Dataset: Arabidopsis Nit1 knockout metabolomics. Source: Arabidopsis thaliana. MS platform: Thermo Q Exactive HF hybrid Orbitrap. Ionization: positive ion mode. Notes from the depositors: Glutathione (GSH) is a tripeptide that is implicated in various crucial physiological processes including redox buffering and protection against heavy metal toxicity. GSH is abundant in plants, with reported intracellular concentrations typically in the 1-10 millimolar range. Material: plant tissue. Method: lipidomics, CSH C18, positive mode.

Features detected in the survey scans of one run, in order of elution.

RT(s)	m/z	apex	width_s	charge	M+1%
689	244.2169	6.3e5	4	2	27
689	425.8020	2.6e6	5	2	61
690	131.1626	2.8e6	7	-	-
690	983.8482	2.3e6	5	1	29
690	1005.9177	5.8e5	5	-	-
692	150.0269	3.9e6	3	-	-
692	159.0306	9.9e5	15	-	-
692	144.1750	7.7e5	131	-	-
695	808.5504	3.2e6	5	1	47
695	404.7786	2.7e6	4	2	49
695	209.0812	2.6e6	3	1	9
695	397.3836	2.6e6	3	1	33
695	1059.0010	2.3e6	4	1	75
695	206.0897	2.1e6	80	-	-
695	191.0706	1.9e6	3	1	12
695	367.2679	1.2e6	96	-	-
695	891.7940	1.2e6	3	1	61
695	414.2702	1.0e6	3	1	17
695	380.2800	1.0e6	80	1	23
695	226.9517	9.8e5	54	-	-
695	846.8074	7.2e5	3	1	41
695	279.1456	6.4e5	3	-	-
695	317.1153	6.2e5	7	-	-
695	279.1415	6.0e5	79	-	-
695	409.3838	5.9e5	3	1	31
695	912.8546	1.3e6	5	1	81
696	613.5719	7.7e5	4	-	-
696	1061.0073	6.4e5	5	1	26
697	214.0743	5.9e5	18	-	-
697	848.8229	2.2e6	4	1	62
698	794.7761	6.2e5	4	1	53
698	1016.9180	1.4e6	3	-	-
698	751.7083	9.8e5	4	-	-
698	752.7266	6.8e5	5	-	-
699	135.1170	3.4e6	2	1	11
699	203.1798	3.2e6	4	-	-
699	1017.9217	1.6e6	3	1	28
699	245.2268	9.3e5	5	-	-
699	299.2737	8.0e5	4	-	-
699	301.2894	7.9e5	2	-	-
699	159.1171	7.7e5	4	-	-
699	271.2423	7.0e5	2	-	-
699	447.3476	6.9e5	5	-	-
699	145.1015	6.8e5	3	-	-
699	257.2267	3.2e6	4	1	26
699	259.2425	2.6e6	4	1	21
699	707.6725	2.6e6	4	-	-
699	386.3784	2.5e6	3	1	42
699	219.2111	2.4e6	4	1	13
699	287.2738	2.3e6	4	1	14
699	181.4218	2.1e6	4	-	-
699	313.2893	1.9e6	4	-	-
699	205.1955	1.8e6	3	-	-
699	233.2268	1.8e6	4	-	-
699	217.1953	1.7e6	4	-	-
699	285.2581	1.7e6	3	-	-
699	215.1798	1.7e6	4	-	-
699	133.1014	1.6e6	4	-	-
699	371.3156	1.2e6	3	-	-
699	725.6256	1.2e6	4	-	-
699	745.6273	1.1e6	7	1	52
699	163.1483	1.0e6	3	-	-
699	201.1642	9.7e5	4	-	-
699	179.1797	7.7e5	2	-	-
700	147.1171	5.3e6	4	1	12
700	175.1484	4.8e6	4	1	16
700	181.1710	4.0e6	4	2	14
700	189.1640	3.0e6	3	1	9
700	181.1762	2.6e6	4	2	12
700	149.1328	2.4e6	4	-	-
700	229.1954	1.9e6	4	1	11
700	708.6734	1.9e6	3	-	-
700	247.2424	1.7e6	4	-	-
700	273.2581	1.6e6	5	1	18
700	360.8287	1.5e6	4	-	-
700	378.1778	1.5e6	5	-	-
700	181.4269	1.4e6	4	-	-
700	193.1955	9.5e5	3	-	-
700	367.3365	8.2e5	4	-	-
700	737.6964	7.7e5	2	-	-
700	304.2112	1.6e6	2	-	-
700	131.0857	8.7e5	3	-	-
701	360.8347	1.0e6	3	-	-
701	938.8696	7.8e5	7	-	-
701	367.4125	8.4e5	2	-	-
701	159.0306	7.4e5	2	-	-
702	826.5972	7.9e5	4	-	-
703	812.5808	2.6e6	4	1	52
703	413.8017	1.7e6	3	2	48
703	406.7938	1.1e6	4	2	67
703	304.2130	8.2e5	3	-	-
704	613.5718	9.3e5	3	1	47
704	912.8547	7.5e5	4	1	80
704	931.8260	9.1e5	3	1	73
704	891.7942	8.9e5	3	1	47
705	214.1015	1.1e6	5	-	-
705	698.6613	2.5e6	3	1	63
705	952.8862	2.5e6	3	1	65
706	131.1629	2.7e6	3	-	-
706	1005.9148	1.1e6	4	1	91
706	244.7210	8.0e5	3	-	-
706	244.9717	5.9e5	3	-	-
706	214.1057	5.6e5	3	-	-
706	784.5501	5.8e6	4	1	49
706	392.7785	3.7e6	4	2	48
706	1000.8342	8.4e5	3	-	-
706	999.8308	8.1e5	4	-	-
706	425.8021	6.2e5	7	2	50
707	141.0006	4.0e6	3	-	-
708	545.5092	2.1e6	4	1	43
708	279.1527	1.3e6	4	-	-
708	874.8393	2.0e6	3	1	68
708	619.6186	1.6e6	4	1	48
708	919.8256	1.5e6	3	1	75
708	879.7947	5.6e5	3	1	61
709	226.9516	6.4e5	13	-	-
710	413.2669	2.5e6	10	-	-
710	966.9018	1.2e6	3	1	76
710	908.8664	8.7e5	2	1	70
710	216.9231	6.0e5	14	-	-
711	214.1018	1.3e6	10	-	-
711	302.1449	1.7e6	11	1	12
711	414.2704	6.5e5	10	-	-
712	940.8858	6.3e5	3	1	79
713	874.8397	9.8e5	3	1	75
713	1072.9662	6.3e5	3	1	47
713	1049.9045	4.0e6	3	1	81
713	749.6971	2.5e6	3	1	61
714	824.8233	1.4e6	3	1	71
714	840.6135	1.3e6	3	1	56
714	766.7240	1.1e6	3	1	57
714	420.8099	1.2e6	3	2	32
715	214.1057	5.6e5	15	-	-
716	1127.0637	2.4e6	3	1	89
716	214.1022	1.6e6	7	-	-
716	406.7943	1.0e6	3	2	61
716	214.0743	7.9e5	34	-	-
717	392.7785	1.4e6	3	2	42
717	812.5815	1.2e6	3	1	57
717	784.5501	1.6e6	4	1	47
717	864.8544	1.2e6	3	1	64
717	613.5720	9.3e5	3	1	45
717	985.8726	6.3e5	3	1	83
717	952.9067	6.0e5	2	1	86
717	919.8264	5.6e5	3	-	-
719	959.8571	4.9e6	3	1	76
719	698.6614	3.5e6	3	1	57
719	619.6185	3.0e6	2	1	51
719	1006.8900	1.5e6	2	1	77
719	1017.7879	1.2e6	2	2	179
719	448.8408	8.0e5	2	2	32
719	238.7209	7.8e5	3	-	-
719	896.6746	7.7e5	2	1	56
719	1017.2886	6.0e5	2	-	-
719	477.4462	5.7e5	3	1	40
719	409.3835	5.7e5	3	-	-
719	1006.9396	5.6e5	3	1	90
719	636.6459	5.5e5	3	1	48
719	921.8407	9.7e5	3	1	82
720	141.0006	4.1e6	15	-	-
720	150.0269	4.5e6	5	-	-
720	545.5092	1.3e6	3	1	41
720	894.6598	5.9e5	3	1	61
721	994.9331	3.7e6	2	1	73
721	434.8257	1.9e6	3	2	57
721	868.6446	1.8e6	3	1	67
721	749.6970	3.0e6	3	1	58
721	1051.9201	2.8e6	2	1	80
721	1054.2985	1.3e6	2	2	195
721	1020.9493	1.1e6	2	1	72
721	766.7243	1.1e6	3	1	63
722	279.1528	1.6e6	4	1	13
722	968.9174	6.4e5	3	-	-
722	1024.3148	5.6e5	2	2	174
722	1025.3156	2.0e6	2	2	98
722	420.8100	1.3e6	2	2	32
722	902.8701	1.1e6	3	1	65
722	687.6819	1.1e6	2	1	67
722	840.6133	8.3e5	3	1	59
722	1027.8132	5.7e5	2	-	-
723	214.1006	1.2e6	12	-	-
723	985.9437	1.0e6	2	-	-
723	131.1626	3.2e6	2	-	-
723	1091.3082	1.7e6	2	2	203
724	1062.3254	1.5e6	2	2	136
724	1061.3246	6.0e5	2	-	-
725	1113.0115	2.1e6	2	1	81
725	1008.9489	2.1e6	2	1	75
725	980.9386	1.5e6	2	1	79
725	339.3053	8.6e5	3	-	-
725	896.6752	4.1e6	2	1	59
725	448.8412	4.1e6	3	2	52
725	1128.3177	2.9e6	2	2	219
725	429.3733	1.6e6	3	1	31
725	1098.3342	8.6e5	1	2	174
725	1196.1313	5.8e5	2	-	-
725	613.5719	2.8e6	2	1	52
725	619.6187	2.7e6	2	1	46
725	681.6344	2.1e6	3	1	57
725	918.9015	1.8e6	2	1	77
